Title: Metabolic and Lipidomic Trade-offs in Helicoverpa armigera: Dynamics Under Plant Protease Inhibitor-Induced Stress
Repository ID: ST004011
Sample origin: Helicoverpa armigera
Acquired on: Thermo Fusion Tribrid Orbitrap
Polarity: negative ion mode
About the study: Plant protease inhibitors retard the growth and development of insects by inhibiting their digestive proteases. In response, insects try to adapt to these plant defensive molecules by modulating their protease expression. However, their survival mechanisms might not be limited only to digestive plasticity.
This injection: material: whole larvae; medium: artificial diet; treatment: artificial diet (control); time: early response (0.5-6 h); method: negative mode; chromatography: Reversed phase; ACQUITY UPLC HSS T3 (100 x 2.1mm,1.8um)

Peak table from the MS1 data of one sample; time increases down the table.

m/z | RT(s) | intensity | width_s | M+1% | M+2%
962.576 | 220 | 3.5e4 | 12 | 53 | 24
342.265 | 220 | 3.1e4 | 16 | 26 | -
537.329 | 220 | 2.8e4 | 16 | - | -
459.296 | 220 | 1.8e4 | 18 | 28 | -
409.285 | 220 | 9.6e3 | 16 | - | -
507.315 | 220 | 9.5e3 | 30 | - | -
473.283 | 221 | 3.4e4 | 23 | - | -
563.273 | 221 | 1.6e4 | 38 | - | -
619.311 | 221 | 9.5e3 | 16 | - | -
405.203 | 221 | 9.3e3 | 18 | - | -
604.240 | 223 | 3.0e4 | 37 | 30 | -
692.292 | 223 | 2.7e4 | 37 | - | -
660.350 | 223 | 1.7e4 | 16 | - | -
581.315 | 223 | 1.6e4 | 44 | 48 | -
504.309 | 225 | 4.5e4 | 16 | 27 | -
374.291 | 225 | 3.0e4 | 14 | 27 | -
744.227 | 225 | 2.8e4 | 40 | 36 | -
832.279 | 225 | 2.4e4 | 37 | - | -
812.214 | 225 | 2.3e4 | 37 | - | -
760.280 | 225 | 2.2e4 | 33 | 27 | -
625.335 | 225 | 2.1e4 | 34 | 35 | -
669.401 | 225 | 1.9e4 | 16 | 44 | -
364.262 | 225 | 1.8e4 | 18 | - | -
538.249 | 225 | 1.4e4 | 44 | - | -
674.224 | 225 | 9.3e3 | 41 | - | -
838.296 | 227 | 5.3e4 | 35 | 35 | 14
818.231 | 227 | 4.3e4 | 32 | 31 | -
676.239 | 227 | 3.9e4 | 42 | 31 | -
906.283 | 227 | 3.2e4 | 39 | - | -
671.417 | 227 | 2.7e4 | 16 | 64 | -
900.267 | 227 | 1.7e4 | 46 | 42 | -
831.399 | 227 | 1.7e4 | 16 | 49 | -
880.202 | 227 | 1.5e4 | 37 | 42 | -
828.267 | 227 | 1.5e4 | 39 | - | -
1042.258 | 227 | 1.1e4 | 42 | - | -
808.565 | 227 | 1.0e4 | 7 | - | -
368.280 | 228 | 7.9e4 | 25 | 21 | -
358.251 | 228 | 7.5e4 | 16 | 18 | 34
750.243 | 228 | 6.9e4 | 33 | 31 | 11
717.422 | 228 | 6.3e4 | 14 | 41 | 13
599.320 | 230 | 8.1e4 | 20 | 30 | 7
707.393 | 230 | 4.3e4 | 14 | 44 | 25
886.218 | 230 | 2.8e4 | 34 | 41 | -
442.166 | 230 | 2.2e4 | 20 | 23 | -
426.171 | 230 | 1.6e4 | 16 | - | -
968.254 | 230 | 1.3e4 | 19 | 34 | -
504.405 | 230 | 1.2e4 | 12 | - | -
537.256 | 230 | 1.2e4 | 40 | - | -
734.412 | 230 | 1.2e4 | 11 | 57 | -
896.254 | 230 | 9.3e3 | 41 | - | -
466.293 | 232 | 3.6e4 | 37 | - | -
622.333 | 232 | 2.7e4 | 14 | 33 | -
257.212 | 232 | 2.5e4 | 23 | - | -
672.227 | 232 | 2.5e4 | 33 | 32 | -
740.215 | 232 | 1.9e4 | 28 | 31 | -
397.168 | 232 | 1.6e4 | 20 | 35 | -
690.321 | 232 | 1.4e4 | 18 | 48 | -
766.217 | 232 | 1.3e4 | 35 | - | -
385.270 | 232 | 9.7e3 | 14 | - | -
329.047 | 234 | 2.8e4 | 16 | - | -
401.086 | 234 | 2.3e4 | 16 | - | -
974.270 | 234 | 1.8e4 | 34 | 45 | -
954.205 | 234 | 1.7e4 | 34 | 38 | -
525.334 | 234 | 1.3e4 | 18 | - | -
948.189 | 234 | 1.2e4 | 39 | - | -
907.287 | 234 | 1.2e4 | 35 | - | -
437.063 | 234 | 1.1e4 | 12 | - | -
758.308 | 234 | 1.1e4 | 14 | - | -
876.189 | 234 | 9.6e3 | 30 | - | -
1016.176 | 234 | 9.4e3 | 35 | - | -
381.301 | 234 | 9.0e3 | 18 | - | -
337.199 | 236 | 2.8e4 | 20 | 18 | -
1022.193 | 236 | 1.3e4 | 37 | 43 | -
489.259 | 236 | 1.1e4 | 16 | - | -
350.270 | 237 | 3.1e4 | 14 | 17 | -
524.299 | 237 | 1.7e4 | 46 | 32 | -
363.215 | 237 | 9.5e3 | 18 | - | -
808.202 | 241 | 1.2e4 | 32 | - | -
580.336 | 241 | 9.7e3 | 12 | - | -
631.330 | 243 | 3.1e4 | 14 | 27 | -
553.315 | 243 | 2.9e4 | 14 | 43 | 34
397.307 | 243 | 2.4e4 | 18 | 23 | -
437.327 | 243 | 1.6e4 | 45 | - | -
270.779 | 243 | 1.1e4 | 103 | - | -
495.288 | 243 | 1.0e4 | 19 | - | -
581.369 | 244 | 3.3e4 | 18 | 38 | -
1013.563 | 244 | 1.1e4 | 9 | 61 | -
707.437 | 244 | 1.0e4 | 16 | - | -
546.270 | 246 | 1.1e4 | 16 | - | -
356.280 | 246 | 9.7e3 | 18 | - | -
268.779 | 248 | 1.3e4 | 113 | - | -
351.126 | 248 | 9.5e3 | 11 | - | -
226.966 | 250 | 1.1e4 | 37 | - | -
541.374 | 250 | 9.3e3 | 16 | - | -
653.427 | 253 | 1.9e4 | 41 | 43 | -
492.309 | 255 | 2.8e4 | 14 | 36 | -
580.361 | 255 | 2.1e4 | 14 | - | -
418.296 | 255 | 1.0e4 | 14 | - | -
553.270 | 257 | 9.8e3 | 78 | - | -
312.254 | 258 | 2.1e4 | 16 | - | -
839.559 | 258 | 1.5e4 | 15 | - | -
596.334 | 258 | 1.3e4 | 10 | - | -
802.816 | 258 | 1.1e4 | 42 | - | -
383.316 | 258 | 1.0e4 | 24 | - | -
436.192 | 260 | 4.5e4 | 20 | 23 | -
453.195 | 260 | 4.4e4 | 20 | 20 | -
452.187 | 260 | 4.4e4 | 15 | - | -
473.282 | 260 | 4.4e4 | 15 | 32 | -
462.299 | 260 | 3.9e4 | 14 | 20 | -
530.866 | 260 | 2.9e4 | 119 | - | -
541.204 | 260 | 2.8e4 | 14 | 26 | 61
360.714 | 260 | 2.7e4 | 115 | - | -
723.469 | 260 | 2.6e4 | 44 | 61 | -
566.179 | 260 | 2.5e4 | 19 | - | -
362.714 | 260 | 2.2e4 | 73 | - | -
283.228 | 260 | 1.4e4 | 19 | - | -
479.198 | 260 | 1.0e4 | 15 | - | -
416.265 | 260 | 9.1e3 | 27 | - | -
498.192 | 262 | 6.4e4 | 19 | 29 | -
469.189 | 262 | 1.4e4 | 15 | - | -
780.826 | 262 | 1.3e4 | 32 | - | -
304.914 | 262 | 1.2e4 | 115 | - | -
443.301 | 262 | 9.8e3 | 12 | - | -
449.327 | 262 | 9.6e3 | 71 | - | -
712.838 | 264 | 2.0e4 | 41 | - | -
488.163 | 264 | 1.9e4 | 22 | 34 | 31
734.829 | 264 | 1.6e4 | 35 | - | -
727.500 | 264 | 9.6e3 | 32 | 64 | -
844.801 | 264 | 9.6e3 | 35 | - | -
464.314 | 265 | 1.7e4 | 16 | - | -
471.347 | 267 | 2.7e4 | 15 | 31 | -
395.259 | 267 | 1.2e4 | 17 | - | -
576.863 | 269 | 2.8e4 | 103 | - | -
666.841 | 269 | 2.4e4 | 103 | - | -
301.217 | 269 | 1.5e4 | 15 | - | -
592.836 | 269 | 9.4e3 | 78 | - | -
410.273 | 270 | 2.0e4 | 16 | - | -
341.269 | 270 | 1.1e4 | 22 | - | -
384.884 | 270 | 1.1e4 | 37 | - | -
644.851 | 272 | 2.3e4 | 106 | - | -
655.421 | 272 | 9.4e3 | 11 | - | -
725.427 | 274 | 1.5e4 | 11 | 30 | -
382.296 | 274 | 1.2e4 | 14 | - | -
574.848 | 274 | 1.1e4 | 101 | - | -
390.301 | 274 | 9.1e3 | 9 | - | -
773.448 | 275 | 4.7e4 | 14 | 53 | 14
598.854 | 275 | 2.7e4 | 170 | 15 | -
727.442 | 275 | 2.4e4 | 13 | 40 | -
489.306 | 275 | 1.6e4 | 22 | - | -
508.876 | 277 | 2.7e4 | 112 | - | -
763.419 | 277 | 1.8e4 | 11 | 41 | 27
440.888 | 278 | 2.0e4 | 126 | - | -
651.390 | 278 | 1.1e4 | 12 | - | -
384.862 | 278 | 1.1e4 | 82 | - | -
444.312 | 278 | 9.0e3 | 13 | - | -
406.145 | 280 | 2.9e4 | 13 | - | -
378.151 | 280 | 2.1e4 | 15 | - | -
804.503 | 280 | 9.3e3 | 34 | - | -
377.142 | 282 | 6.5e4 | 15 | 9 | -
422.140 | 282 | 4.9e4 | 17 | 26 | -
447.307 | 282 | 1.3e4 | 12 | - | -
609.400 | 282 | 1.2e4 | 10 | - | -
393.137 | 282 | 9.7e3 | 12 | - | -
520.859 | 282 | 9.3e3 | 138 | - | -
338.270 | 283 | 2.8e4 | 16 | 37 | -
334.251 | 283 | 2.4e4 | 14 | - | -
539.370 | 283 | 1.5e4 | 11 | - | -
344.280 | 283 | 1.0e4 | 14 | - | -
611.299 | 285 | 6.7e4 | 11 | 31 | 26
858.550 | 285 | 5.5e4 | 33 | 55 | -
277.217 | 285 | 5.5e4 | 21 | 21 | -
638.318 | 285 | 1.9e4 | 14 | 43 | -
717.506 | 285 | 1.7e4 | 17 | 35 | -
689.315 | 287 | 2.5e4 | 11 | 44 | -
704.336 | 289 | 7.8e4 | 16 | 35 | 8
874.545 | 289 | 2.3e4 | 34 | 48 | -
976.286 | 289 | 2.2e4 | 18 | 29 | -
694.308 | 289 | 1.7e4 | 12 | - | -
854.518 | 289 | 1.6e4 | 32 | 53 | -
626.320 | 289 | 1.4e4 | 16 | - | -
830.283 | 289 | 1.1e4 | 11 | - | -
771.502 | 289 | 1.1e4 | 30 | - | -
762.295 | 289 | 1.1e4 | 16 | - | -
519.311 | 289 | 1.0e4 | 12 | - | -
902.282 | 289 | 9.9e3 | 16 | - | -
772.324 | 290 | 6.0e4 | 16 | 29 | -
840.311 | 290 | 3.5e4 | 18 | 36 | -
611.165 | 290 | 1.5e4 | 27 | - | -
558.333 | 290 | 1.4e4 | 16 | - | -
340.285 | 290 | 1.4e4 | 11 | - | -
1044.273 | 290 | 1.2e4 | 16 | - | -
1112.261 | 290 | 9.1e3 | 14 | - | -
856.534 | 292 | 4.3e4 | 37 | 46 | -
723.409 | 292 | 3.8e4 | 18 | 42 | -
695.401 | 292 | 3.5e4 | 18 | - | -
475.190 | 292 | 2.7e4 | 23 | - | -
745.453 | 292 | 2.3e4 | 16 | - | -
837.402 | 292 | 2.1e4 | 16 | 41 | -
928.660 | 292 | 1.7e4 | 14 | - | -
768.482 | 292 | 1.4e4 | 41 | - | -
